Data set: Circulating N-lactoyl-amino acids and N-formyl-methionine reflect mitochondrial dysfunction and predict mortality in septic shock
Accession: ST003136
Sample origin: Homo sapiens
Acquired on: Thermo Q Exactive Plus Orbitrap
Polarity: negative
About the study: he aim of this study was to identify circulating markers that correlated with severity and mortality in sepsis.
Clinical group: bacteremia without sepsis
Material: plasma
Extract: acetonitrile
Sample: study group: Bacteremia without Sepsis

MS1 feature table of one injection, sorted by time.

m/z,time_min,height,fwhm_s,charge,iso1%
142.910,3.97,1.7e5,13,-,-
172.098,3.97,1.3e5,6,-,-
280.097,3.97,9.4e4,10,-,-
236.056,3.97,7.1e4,8,-,-
236.953,3.97,5.1e4,11,-,-
276.932,3.97,3.2e4,6,-,-
99.046,3.99,3.9e5,5,-,-
232.976,3.99,3.8e5,8,-,-
309.132,3.99,4.6e4,5,-,-
124.002,4.01,2.5e5,16,-,-
127.001,4.01,9.6e4,14,-,-
74.962,4.01,8.2e4,8,-,-
132.921,4.01,6.7e4,6,-,-
212.887,4.01,4.3e4,5,-,-
134.918,4.01,4.2e4,5,-,-
214.884,4.01,3.2e4,5,-,-
230.997,4.03,4.6e5,6,-,-
121.944,4.03,1.3e5,20,-,-
250.982,4.03,9.1e4,17,-,-
209.013,4.03,8.0e4,5,-,-
252.979,4.03,7.6e4,6,-,-
185.022,4.03,5.6e4,12,-,-
273.107,4.03,5.5e4,5,-,-
172.958,4.03,4.8e4,6,-,-
167.997,4.03,4.8e4,5,-,-
156.001,4.03,4.1e4,7,-,-
165.019,4.05,9.1e5,6,-,-
155.010,4.05,7.4e5,6,-,-
111.020,4.05,7.3e5,6,-,-
227.104,4.05,5.9e5,5,-,-
133.051,4.05,5.5e5,6,-,-
116.051,4.05,3.6e5,7,-,-
285.086,4.05,3.0e5,7,-,-
241.057,4.05,2.2e5,5,-,-
140.913,4.05,2.1e5,14,-,-
376.959,4.05,2.0e5,5,-,-
312.908,4.05,1.8e5,6,1,24
167.932,4.05,1.7e5,8,-,-
434.917,4.05,8.8e4,5,-,-
311.912,4.05,5.6e4,4,-,-
188.056,4.07,7.5e5,6,-,-
239.059,4.07,6.8e5,6,-,-
319.000,4.07,5.6e5,7,-,-
349.017,4.07,5.1e5,3,-,-
119.947,4.07,4.2e5,21,-,-
487.113,4.07,3.3e5,5,-,-
320.997,4.07,3.1e5,8,-,-
429.154,4.07,2.9e5,5,-,-
308.078,4.07,2.8e5,5,-,-
407.173,4.07,2.3e5,5,-,-
243.018,4.07,2.3e5,5,-,-
378.956,4.07,2.0e5,9,-,-
443.156,4.07,1.8e5,7,1,22
204.080,4.07,1.5e5,5,-,-
545.072,4.07,1.4e5,5,-,-
153.031,4.07,1.0e5,5,-,-
142.066,4.07,9.8e4,5,-,-
316.045,4.07,7.6e4,4,-,-
137.024,4.09,7.6e5,5,-,-
147.030,4.09,4.0e5,10,-,-
89.019,4.09,3.4e5,9,-,-
182.032,4.09,3.0e5,21,-,-
397.088,4.09,2.4e5,3,-,-
235.045,4.09,2.2e5,10,-,-
238.055,4.09,2.1e5,13,-,-
400.099,4.09,2.0e5,5,-,-
72.009,4.09,1.5e5,37,-,-
280.084,4.09,1.5e5,7,-,-
442.142,4.09,1.4e5,9,-,-
288.061,4.09,9.8e4,10,-,-
234.049,4.09,9.3e4,8,-,-
148.980,4.09,8.4e4,12,-,-
256.103,4.11,8.5e5,6,-,-
260.082,4.11,7.6e5,6,1,15
273.986,4.11,7.0e5,8,-,-
171.027,4.11,7.0e5,13,-,-
263.092,4.11,7.0e5,6,-,-
277.015,4.11,5.5e5,6,-,-
287.990,4.11,4.7e5,8,-,-
165.069,4.11,4.5e5,7,-,-
358.078,4.11,4.0e5,6,-,-
356.070,4.11,3.9e5,7,-,-
206.067,4.11,3.5e5,10,-,-
361.088,4.11,3.1e5,6,-,-
200.048,4.11,2.9e5,6,-,-
390.144,4.11,2.8e5,6,-,-
115.921,4.11,2.5e5,8,-,-
198.041,4.11,2.5e5,5,-,-
367.151,4.11,2.1e5,5,-,-
277.074,4.11,2.0e5,6,-,-
283.012,4.11,2.0e5,6,-,-
425.148,4.11,2.0e5,3,-,-
92.975,4.11,1.9e5,9,-,-
272.989,4.11,1.9e5,8,-,-
290.983,4.11,1.8e5,7,-,-
286.022,4.11,1.8e5,5,-,-
378.242,4.11,1.4e5,9,-,-
220.045,4.11,1.2e5,7,-,-
474.286,4.11,1.2e5,5,-,-
329.064,4.11,9.8e4,14,-,-
